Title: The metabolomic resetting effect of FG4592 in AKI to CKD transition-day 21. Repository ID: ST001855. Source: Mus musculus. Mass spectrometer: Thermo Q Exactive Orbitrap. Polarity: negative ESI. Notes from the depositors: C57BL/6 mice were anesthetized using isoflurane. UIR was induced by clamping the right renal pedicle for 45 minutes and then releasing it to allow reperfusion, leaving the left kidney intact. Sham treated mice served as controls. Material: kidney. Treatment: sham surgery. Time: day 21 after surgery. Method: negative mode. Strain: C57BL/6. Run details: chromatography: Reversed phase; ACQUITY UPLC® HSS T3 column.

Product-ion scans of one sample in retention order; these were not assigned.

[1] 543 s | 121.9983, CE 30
61.9866:8 65.9970:3 66.0332:6 94.0284:100 94.9790:2 95.0124:15

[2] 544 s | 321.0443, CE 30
79.9558:14 119.0488:8 121.0283:22 135.0439:6 241.0873:84 241.1123:2 242.0907:7 321.0446:100

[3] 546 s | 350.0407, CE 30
61.9868:100 191.0687:9 269.0458:4

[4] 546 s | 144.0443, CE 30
74.0231:3 83.0486:3 99.9244:100 100.0753:4 100.9245:12 101.0591:4 102.0544:3 115.9193:5 144.0445:40

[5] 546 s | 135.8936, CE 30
65.0128:4 65.9969:3 80.9635:8 92.0240:100 92.0489:13 93.0274:7 93.0331:50 93.0444:16 94.0282:2 99.9243:10 108.0440:10 109.0029:14 135.8937:86

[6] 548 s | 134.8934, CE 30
92.0240:22 99.9246:2 107.0348:1 134.8936:100

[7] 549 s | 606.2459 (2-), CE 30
85.0277:29 95.0122:6 95.0484:17 97.0642:9 99.0070:9 101.0226:20 113.0231:100 113.0593:5 115.0750:42 141.0912:6 143.0333:6 149.0597:7 431.1665:48 431.6669:17 540.2071:56 540.7050:35 541.2096:8 549.2111:17 549.7156:7 591.6459:5 597.2393:25 597.7446:9 699.3117:19 701.2812:14 755.2841:19 779.4246:7 833.3306:9 861.3602:22 862.3529:6 863.3402:25 877.3552:10 931.3389:17 957.4193:10 1009.3901:10 1053.4280:66 1054.4231:27

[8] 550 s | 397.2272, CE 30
94.9792:2 105.9330:1 109.8907:1 174.1404:1 213.8430:1 225.1423:1 227.9634:1 397.2281:100

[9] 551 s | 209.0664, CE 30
59.0121:11 66.0332:7 71.9953:7 76.9681:13 89.0228:8 94.9789:18 124.0389:16 163.0602:14 172.8605:9 181.0707:14 191.0556:17 199.7725:11 209.0669:100

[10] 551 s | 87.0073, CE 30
59.0121:11 59.9836:3 87.0073:100

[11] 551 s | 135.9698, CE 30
65.0128:2 65.9969:3 80.9634:9 92.0240:90 92.0492:14 93.0273:12 93.0331:93 93.0443:29 99.9243:15 100.9247:2 108.0441:13 109.0030:28 135.9698:100

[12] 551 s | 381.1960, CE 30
61.9867:1 73.0400:1 94.9794:9 96.9507:1 381.1960:100

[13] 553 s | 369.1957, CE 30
61.9865:5 71.0119:1 86.9977:1 94.9789:6 115.0385:2 145.0496:17 150.1879:1 187.1474:5 251.1289:5 272.6982:1 333.2064:2 351.2170:6 369.1947:100

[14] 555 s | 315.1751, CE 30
69.0220:72 116.9269:100 154.9474:89 181.8435:88 303.8162:98

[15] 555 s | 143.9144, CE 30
74.0231:3 83.0486:3 99.0435:2 99.9244:100 100.0753:5 100.9245:14 101.0592:3 101.9230:4 102.0544:3 115.9195:5 143.9145:18

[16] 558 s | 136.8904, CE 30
65.9967:2 80.9635:1 92.0493:3 93.0331:42 93.0444:16 94.0282:2 99.9242:1 108.0438:2 109.0030:13 136.8907:100

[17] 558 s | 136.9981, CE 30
65.9968:4 80.9634:4 92.0489:3 93.0331:100 93.0443:33 94.0284:11 99.9241:5 108.0438:4 109.0030:30

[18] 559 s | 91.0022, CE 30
50.0169:100

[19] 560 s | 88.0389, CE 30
59.0123:15 71.0125:10 80.8959:1 88.0389:100

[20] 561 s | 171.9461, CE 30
59.0120:3 74.0230:13 83.0485:5 93.0330:6 99.9245:44 109.0283:3 111.0800:10 115.9195:100 116.9191:5 127.0750:6 128.1063:2 130.0859:24 134.8645:10 136.8615:5 144.0443:6 154.9465:75 171.9462:83

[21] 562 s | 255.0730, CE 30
71.0246:44 71.0290:41 74.0230:52 119.0487:57 219.8443:87 237.8700:100

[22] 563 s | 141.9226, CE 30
99.9244:100 100.0390:3 100.9245:8 109.9326:8 141.9227:12

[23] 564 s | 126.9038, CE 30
53.0016:2 56.9788:2 82.0282:8 83.0487:8 84.0439:6 85.0279:3 98.0235:8 126.9039:100

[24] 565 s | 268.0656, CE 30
74.0230:2 79.9559:20 188.1081:14 252.0341:18 268.0657:100

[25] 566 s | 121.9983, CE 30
61.9866:8 65.9968:7 66.0332:9 94.0285:100 94.9791:3 95.0123:15 95.0314:2

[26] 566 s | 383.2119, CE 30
61.9866:1 79.9553:1 94.9794:7 95.9573:1 102.9470:1 136.8803:1 173.0979:1 254.9891:1 265.7490:1 309.9568:1 383.2123:100

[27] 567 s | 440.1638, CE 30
61.9867:6 88.0114:6 141.0665:9 143.0856:5 169.0975:20 172.0434:6 181.0975:32 189.0700:71 236.8732:5 298.1605:8 332.1644:8 374.1772:100 386.1765:8

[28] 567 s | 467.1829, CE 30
61.9869:100

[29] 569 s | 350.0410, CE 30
61.9869:100 116.9272:3 191.0684:4

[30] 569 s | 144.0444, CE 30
83.0485:4 99.0434:2 99.9244:100 100.0754:5 100.9247:15 101.0593:5 101.9229:7 102.0544:3 115.9195:8 127.0392:3 144.0445:42
